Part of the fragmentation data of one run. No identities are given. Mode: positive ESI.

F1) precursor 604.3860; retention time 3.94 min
mass: 99.050,120.088,133.093,147.083,155.078,173.089,177.120,244.141,399.092,587.354
INTENSITY: 45,37,100,49,84,35,76,83,40,69

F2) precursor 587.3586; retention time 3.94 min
mass: 99.050,133.093,137.071,155.077,169.144,177.121,180.110,201.137,244.110,585.319
INTENSITY: 4,9,4,10,3,6,3,4,3,100

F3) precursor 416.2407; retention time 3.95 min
mass: 120.087,157.139,182.087,229.166,255.126,256.124,273.137,274.137,275.145,290.151
INTENSITY: 3,3,4,5,24,5,100,15,3,4

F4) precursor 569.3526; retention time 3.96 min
mass: 293.160,293.663,569.356
INTENSITY: 3,1,100

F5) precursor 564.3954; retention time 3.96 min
mass: 133.094,134.097,175.106,177.123,178.126,221.150,265.181,293.161,547.366,548.366
INTENSITY: 100,11,6,61,5,12,5,39,18,6

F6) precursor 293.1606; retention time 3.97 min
mass: 145.025,163.037,189.054,207.065,233.083,249.132,251.094,271.147,277.112,293.161
INTENSITY: 74,57,100,75,92,36,59,54,62,93

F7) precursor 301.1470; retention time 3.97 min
mass: 116.970,138.040,147.046,160.054,160.998,179.010,182.068,205.027,249.055,293.085
INTENSITY: 44,100,64,39,37,59,32,89,49,34

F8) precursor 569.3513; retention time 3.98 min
mass: 569.353
INTENSITY: 100

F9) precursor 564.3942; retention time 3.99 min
mass: 131.078,133.093,134.097,175.105,177.122,178.125,221.151,265.179,293.159,547.364
INTENSITY: 4,100,5,6,48,5,9,5,4,13

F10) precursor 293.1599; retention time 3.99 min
mass: 145.024,161.074,163.037,183.088,189.054,207.066,233.082,271.144,277.111,293.161
INTENSITY: 70,55,52,42,64,68,100,43,63,65

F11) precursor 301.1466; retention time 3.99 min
mass: 138.039,147.046,159.124,160.053,160.999,179.009,205.026,242.071,249.057,293.083
INTENSITY: 100,70,30,78,58,42,66,43,50,29

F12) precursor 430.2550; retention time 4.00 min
mass: 120.087,126.097,213.111,227.128,255.125,256.128,273.137,274.140,275.143,430.257
INTENSITY: 1,2,2,3,25,6,100,17,3,1

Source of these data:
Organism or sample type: Homo sapiens
Acquired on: maXis
Study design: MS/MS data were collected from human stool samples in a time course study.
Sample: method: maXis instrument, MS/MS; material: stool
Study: Human Stool Study from Human Stool
